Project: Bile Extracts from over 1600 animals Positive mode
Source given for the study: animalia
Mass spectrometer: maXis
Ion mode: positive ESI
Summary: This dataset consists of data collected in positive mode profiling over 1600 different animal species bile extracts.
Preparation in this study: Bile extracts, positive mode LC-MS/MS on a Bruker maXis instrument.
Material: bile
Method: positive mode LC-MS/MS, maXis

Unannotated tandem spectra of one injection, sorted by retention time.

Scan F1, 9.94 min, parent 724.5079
m/z (Th),RA
685.434,100
686.435,34
588.532,12
687.442,6
542.485,6
666.484,5
543.494,5
589.530,4
146.980,3
667.472,3
685.239,3

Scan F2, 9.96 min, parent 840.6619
m/z (Th),RA
226.948,100
840.653,72
430.900,26
362.929,24
158.963,17
336.928,14
294.927,11
784.445,11
498.902,10
784.490,10
109.098,9
216.924,8
363.919,6
200.953,5
698.515,5
167.980,5
352.875,5
785.471,4
368.878,4
498.817,4
244.977,4
117.068,4

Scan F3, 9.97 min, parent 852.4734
m/z (Th),RA
784.487,100
785.484,32
226.949,18
785.430,16
216.922,16
218.920,15
850.651,14
167.976,12
588.533,11
270.974,11
158.962,10
786.489,9
310.927,9
463.185,7
242.944,7
666.384,7
200.952,7
463.228,7
784.365,7
146.975,7
666.500,6
336.924,6
667.477,6
669.473,6
400.889,6
362.926,5
726.566,5
786.399,5
820.824,5
528.176,5
670.501,5
192.092,5
284.860,5
542.482,5
647.500,5
167.919,4

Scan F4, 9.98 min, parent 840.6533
m/z (Th),RA
226.950,100
840.646,47
362.925,29
430.912,15
784.481,13
158.958,10
270.965,10
785.473,9
294.938,8
363.912,7
366.890,6
200.948,5
352.885,5
162.045,5
588.535,5
628.440,4
132.987,4
627.452,4
362.833,4
570.928,4
432.948,4
116.066,4
249.149,4
269.982,4
378.974,4
418.252,4
544.266,4
230.972,4
426.828,4
498.721,4

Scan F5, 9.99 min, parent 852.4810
m/z (Th),RA
784.484,100
226.950,29
785.485,25
216.922,24
158.964,15
850.649,15
218.917,14
784.405,13
849.659,9
786.491,9
200.947,8
310.929,8
362.931,8
848.644,7
589.512,7
463.212,7
336.922,7
349.215,7
216.894,7
786.460,7
784.324,6
134.998,6
543.502,6
542.519,5
311.933,5
484.904,5
529.216,5
787.494,5
669.467,5
226.922,5
224.007,5
522.771,5
146.974,5
181.019,5
725.550,5
781.224,4

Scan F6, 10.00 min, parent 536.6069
m/z (Th),RA
536.614,100
282.280,15
134.996,10
284.319,9
282.243,5
200.946,5
216.025,5
226.944,4
265.032,4

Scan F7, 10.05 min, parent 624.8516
m/z (Th),RA
622.032,100
226.951,37
623.037,25
216.921,22
158.964,19
218.917,17
539.992,13
200.951,8
558.010,7
477.993,7
621.900,6
413.970,6
477.961,5
289.942,5
125.991,4
455.989,4
290.928,4
415.961,4
457.973,4
353.951,4
354.934,4
393.965,3
168.004,3
186.989,3
106.051,3
283.002,3
110.082,3
621.855,3
283.200,3
540.994,3

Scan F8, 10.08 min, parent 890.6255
m/z (Th),RA
822.640,100
823.644,59
226.948,35
264.064,30
824.644,22
200.950,16
216.923,13
264.032,11
824.702,10
270.976,9
825.650,9
265.047,7
649.500,7
104.990,7
177.016,6
158.964,6
176.066,6
844.623,6
424.932,6
748.545,6
666.475,6
464.224,6
420.891,6
227.963,5
560.525,5
758.393,5

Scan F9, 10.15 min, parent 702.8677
m/z (Th),RA
184.074,100
226.951,51
158.962,26
185.073,7
294.932,5
200.953,4
430.906,3
226.887,3
227.951,3
362.922,2

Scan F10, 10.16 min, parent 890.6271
m/z (Th),RA
822.648,100
264.057,73
823.655,36
226.953,19
824.636,16
265.065,16
166.081,10
200.951,10
822.498,9
158.963,9
553.450,9
362.903,8
109.104,8
264.011,7
218.913,6
554.480,6
342.867,6
554.452,6
649.530,6
650.530,6
822.427,6
216.924,6
544.292,6
106.954,6
207.043,6
270.974,6
352.902,5
265.000,5
263.963,5
329.016,5
346.881,5
747.439,5

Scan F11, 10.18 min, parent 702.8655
m/z (Th),RA
184.073,100
226.951,81
158.964,17
362.928,5
185.068,5
362.910,4
227.961,4
125.000,3
183.997,3
430.918,2
294.944,2

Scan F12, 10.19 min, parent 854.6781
m/z (Th),RA
854.670,100
784.485,56
785.489,38
226.951,20
158.963,13
167.985,11
785.418,11
243.947,9
786.511,9
185.999,8
200.954,7
270.975,7
294.933,7
446.891,7
216.923,6
312.053,6
232.912,6
362.933,5
244.989,5
447.924,5
667.495,5
529.246,5
784.364,5
176.064,5
218.925,5
437.208,4
301.188,4
458.278,4
168.982,4
309.999,4
528.198,4
243.827,4
310.930,4
379.920,4
785.319,4
270.953,4

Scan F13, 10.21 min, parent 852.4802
m/z (Th),RA
784.483,100
785.490,45
226.948,33
785.414,22
669.497,19
784.373,15
849.670,15
786.418,14
786.486,14
158.960,11
850.661,11
134.998,11
786.535,11
177.006,10
362.915,10
216.921,9
463.214,9
528.249,9
848.626,9
200.947,9
785.352,8
243.947,8
332.233,8
185.986,8
668.508,8
306.888,7
667.479,7
528.199,7
446.954,7
270.980,7
336.926,6
192.934,6
480.230,6
726.560,6

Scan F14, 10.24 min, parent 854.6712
m/z (Th),RA
854.671,100
784.489,69
785.494,40
226.952,18
786.489,14
226.934,14
243.931,12
528.257,12
464.229,12
216.921,11
134.994,10
270.960,10
200.950,10
312.034,8
584.918,8
764.827,7
158.961,7
349.211,7
566.947,6
787.504,6
167.976,6
725.568,6
526.276,6
464.180,6
542.501,5
174.078,5
176.052,5
344.079,5
576.182,5

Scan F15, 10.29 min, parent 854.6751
m/z (Th),RA
854.672,100
784.484,75
785.499,39
216.921,31
226.949,16
786.510,15
669.461,11
218.921,10
294.937,10
167.978,8
378.911,8
200.956,8
349.170,8
786.464,8
312.041,7
185.995,7
463.241,7
784.351,7
526.244,7
243.936,6
380.959,6
310.893,6
317.904,6
349.206,6
379.911,5
148.922,5
301.191,5
528.248,5
770.005,5
341.280,5

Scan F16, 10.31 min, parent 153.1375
m/z (Th),RA
153.136,100
98.085,11
96.084,8
111.086,6
95.934,5

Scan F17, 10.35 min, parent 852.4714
m/z (Th),RA
784.484,100
226.950,23
785.467,22
216.920,13
362.916,9
786.486,8
244.987,8
725.539,7
666.492,7
352.892,7
315.006,6
218.919,6
529.240,6
270.977,6
243.942,6
167.976,6
244.968,6
158.968,6
617.501,5
542.507,5
269.994,5
480.233,5
415.218,5
176.080,5
850.572,5
622.863,4
742.436,4
146.992,4
135.001,4
184.075,4
528.253,4
785.156,4
312.992,4
784.319,4
422.897,4
452.833,4

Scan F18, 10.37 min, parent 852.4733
m/z (Th),RA
784.489,100
785.490,43
226.947,20
784.388,18
216.925,12
785.424,11
786.416,10
244.967,10
786.477,10
270.968,10
185.988,9
785.361,8
200.950,8
542.475,8
528.245,7
243.947,7
725.544,7
430.912,7
301.221,7
167.982,7
362.904,7
792.497,6
310.924,6
784.328,6
135.000,6
682.545,6
150.977,5
308.833,5
377.008,5
559.945,5
458.251,5
300.057,5
304.966,5
420.873,5
395.898,5
787.505,5

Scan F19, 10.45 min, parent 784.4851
m/z (Th),RA
784.487,100
164.005,37
167.978,30
528.249,21
120.969,20
124.940,17
184.059,16
226.945,15
625.499,13
741.437,12
349.205,11
647.507,11
243.942,11
647.469,10
645.493,9
301.193,9
463.222,9
666.463,9
415.221,9
480.243,8
216.923,8
350.231,8
507.283,7
529.268,7
743.453,7
310.917,7
185.992,7
745.366,7
645.211,6
480.206,6
745.455,6
158.965,6
647.406,6
226.919,6
265.279,6
259.133,6

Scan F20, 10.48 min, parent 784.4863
m/z (Th),RA
784.483,100
164.008,35
167.977,25
528.240,22
185.986,20
226.950,20
480.243,17
647.513,16
415.223,14
463.226,13
349.197,12
437.187,12
645.477,12
120.964,11
463.184,10
158.968,10
301.214,10
176.056,10
200.945,9
312.977,8
485.202,8
184.075,8
781.603,8
623.501,8
301.190,7
625.524,7
646.492,7
118.124,6
203.113,6
647.585,6
725.591,6
378.921,6
745.434,6
377.879,6
665.512,6
742.463,6

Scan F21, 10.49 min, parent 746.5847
m/z (Th),RA
678.600,100
200.954,49
679.600,42
226.954,31
135.005,29
270.978,27
544.270,15
336.921,15
617.497,9
158.956,9
385.278,9
216.923,7
200.915,7
678.338,7
362.917,7
474.905,7
158.982,6
680.517,6
95.088,6
176.063,6
134.978,6
680.601,6
340.018,6
680.637,6
744.592,5
410.830,5
203.073,5
479.848,5

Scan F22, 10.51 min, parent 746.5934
m/z (Th),RA
678.598,100
200.954,75
270.974,56
679.600,37
544.264,22
135.003,20
336.921,20
678.505,17
226.945,16
385.265,12
158.966,12
700.577,11
681.620,9
680.562,8
200.906,6
134.975,6
417.239,6
617.517,6
406.844,6
216.922,6
404.922,6
194.027,5
202.989,5
472.928,5

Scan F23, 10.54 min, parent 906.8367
m/z (Th),RA
226.949,100
836.660,54
362.924,40
430.917,34
837.649,28
158.966,20
838.676,13
294.937,13
838.633,11
498.889,10
270.976,9
837.565,9
326.058,8
726.573,6
363.933,6
839.646,6
604.491,6
369.199,6
286.079,5
498.791,5
836.551,5
95.090,4
364.923,4
200.950,4
355.063,4
367.112,4
372.962,4
566.894,4
146.980,4
466.905,4

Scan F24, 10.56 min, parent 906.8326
m/z (Th),RA
226.950,100
430.907,48
836.657,44
837.670,35
362.925,31
498.899,20
294.930,16
216.922,15
158.965,15
134.998,9
837.570,8
270.980,8
326.069,8
784.489,6
838.637,6
838.680,6
603.539,6
836.492,6
278.064,6
724.824,6
227.958,5
642.524,5
839.676,5
840.659,5
836.539,5
396.913,5
359.350,5
616.576,5
784.407,5
430.857,4
604.529,4
837.479,4
200.948,4
474.932,4
406.965,4
314.014,4

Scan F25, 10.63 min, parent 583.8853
m/z (Th),RA
158.962,100
176.064,57
177.011,47
226.949,37
244.977,27
226.922,26
135.003,26
107.953,25
243.931,23
226.904,22
108.958,20

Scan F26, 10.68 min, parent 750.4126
m/z (Th),RA
709.379,100
710.385,45
711.388,32
616.555,21
226.954,17
270.974,15
712.380,13
544.272,8
158.965,8
385.281,8
679.611,6
617.549,5
200.956,5
227.953,4
678.565,4
135.002,4
216.916,4
271.981,4
421.221,4
408.941,4
711.258,4
616.498,3
413.015,3
680.597,3
205.041,3
617.623,3
294.941,3
479.217,3
618.564,3
709.102,3

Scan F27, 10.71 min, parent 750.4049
m/z (Th),RA
709.379,100
711.377,44
270.972,30
616.565,29
710.397,27
226.953,23
710.342,15
713.391,12
135.003,10
544.269,9
216.917,9
200.956,9
385.279,9
709.291,8
544.231,8
616.515,8
712.374,7
158.963,7
616.432,7
293.952,6
617.552,6
750.407,6
474.919,6
184.072,5
140.069,5
679.608,5
712.319,5
341.022,5
344.930,5
407.952,5
162.063,5
148.031,4
272.971,4
632.464,4
709.177,4

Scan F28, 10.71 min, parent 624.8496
m/z (Th),RA
622.029,100
226.948,26
540.007,16
216.919,13
623.026,12
135.006,9
475.990,6
158.969,6
218.921,5
477.967,5
558.005,5
393.973,5
621.857,4
331.957,4
478.947,3
167.979,3
540.997,3
352.953,3
176.064,3
264.249,3
209.971,3
331.925,3
371.107,3
285.928,3
286.929,3
270.960,3
289.948,3
421.167,2
292.923,2

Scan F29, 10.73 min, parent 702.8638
m/z (Th),RA
226.950,100
184.073,63
158.964,28
294.941,9
362.911,6
227.952,4
185.077,4
430.891,2

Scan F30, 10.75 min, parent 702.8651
m/z (Th),RA
226.950,100
184.071,41
158.962,22
362.928,7
294.937,5
227.947,4
185.072,3
228.954,2

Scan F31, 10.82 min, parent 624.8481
m/z (Th),RA
622.020,100
226.952,46
216.923,32
623.036,26
540.013,23
158.967,20
621.911,18
218.920,11
455.982,10
477.992,10
270.964,8
541.025,8
475.989,8
226.915,7
540.978,7
415.975,7
135.000,7
558.006,7
393.947,6
395.961,6
105.983,6
477.968,6
227.950,5
264.260,5
413.962,5
621.859,5
274.945,5
393.300,5
557.957,5
177.994,5
215.966,5
210.090,5

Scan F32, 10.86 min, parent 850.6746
m/z (Th),RA
850.675,100
784.490,45
226.953,29
785.495,21
784.406,17
349.212,7
270.962,6
244.973,6
430.889,6
306.894,6
270.992,6
236.039,5
488.799,5
666.495,5
605.074,5
362.928,5
378.913,5

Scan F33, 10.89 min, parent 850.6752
m/z (Th),RA
850.673,100
226.948,20
784.486,18
785.466,7
134.996,5
158.963,5
226.922,4
270.976,4
366.058,4
529.248,3
528.199,3
373.240,3
684.627,3
785.143,3
185.949,3
458.190,3

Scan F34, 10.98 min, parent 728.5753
m/z (Th),RA
660.587,100
662.600,63
661.585,43
663.610,38
542.482,29
666.485,28
660.517,23
685.437,18
226.948,16
543.469,14
146.982,12
660.458,12
667.494,10
663.568,10
686.447,9
135.002,8
661.495,7
660.403,7
664.625,6
662.399,6
421.231,6
667.446,6
158.965,5
299.129,5
344.251,5
387.969,5
668.486,5
682.553,5
371.207,5

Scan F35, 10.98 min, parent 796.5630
m/z (Th),RA
660.587,100
662.605,53
661.552,30
661.596,28
226.954,19
158.963,15
666.482,13
663.616,10
135.001,9
725.539,9
542.487,9
663.573,9
545.476,8
300.995,8
544.499,7
661.499,7
543.506,6
542.446,6
200.944,6
727.566,6
216.982,6
202.958,6
667.496,6
149.002,6
725.495,5

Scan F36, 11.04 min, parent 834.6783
m/z (Th),RA
226.949,100
834.687,43
362.916,22
158.962,18
270.972,14
430.905,13
498.898,7
526.269,7
184.073,6
694.602,6
135.005,6
294.919,6
831.531,6
830.534,6
356.064,5
527.275,5
210.876,4
633.594,4
526.188,4

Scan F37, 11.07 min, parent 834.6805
m/z (Th),RA
226.950,100
834.686,35
430.910,22
362.918,20
158.965,17
294.942,10
135.000,8
832.502,6
526.256,6
270.961,5
216.907,5
831.493,5
634.827,4
776.599,4
200.957,4

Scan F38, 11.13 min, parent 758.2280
m/z (Th),RA
299.061,100
239.094,97
167.054,91
359.023,58
415.039,46
225.041,41
692.614,38
429.073,32
355.066,31
300.057,29
360.027,25
344.977,21
164.007,19
285.007,18
503.105,18
621.471,17
149.043,17
301.054,17
200.952,17
416.018,16
216.921,15
226.944,15
223.065,13
361.021,13
688.611,12
341.025,12
505.110,11
599.506,11
148.034,11
241.084,11
221.085,11
184.055,10
373.071,10
226.040,10
357.064,10
240.095,9

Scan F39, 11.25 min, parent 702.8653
m/z (Th),RA
226.951,100
158.964,39
184.073,30
362.923,7
227.958,4
294.934,3
362.895,3
228.960,3
134.998,3
430.908,2

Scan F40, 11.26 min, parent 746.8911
m/z (Th),RA
270.978,100
200.953,41
135.005,39
226.951,35
158.962,20
544.241,17
336.923,13
544.285,13
270.924,10
406.943,9
612.267,9
273.040,7
239.020,7
271.971,7
132.972,6
338.976,6
404.916,6
336.880,6
469.084,6
205.046,6
279.228,6
365.262,5
679.071,5
136.005,5
228.957,5
409.144,5
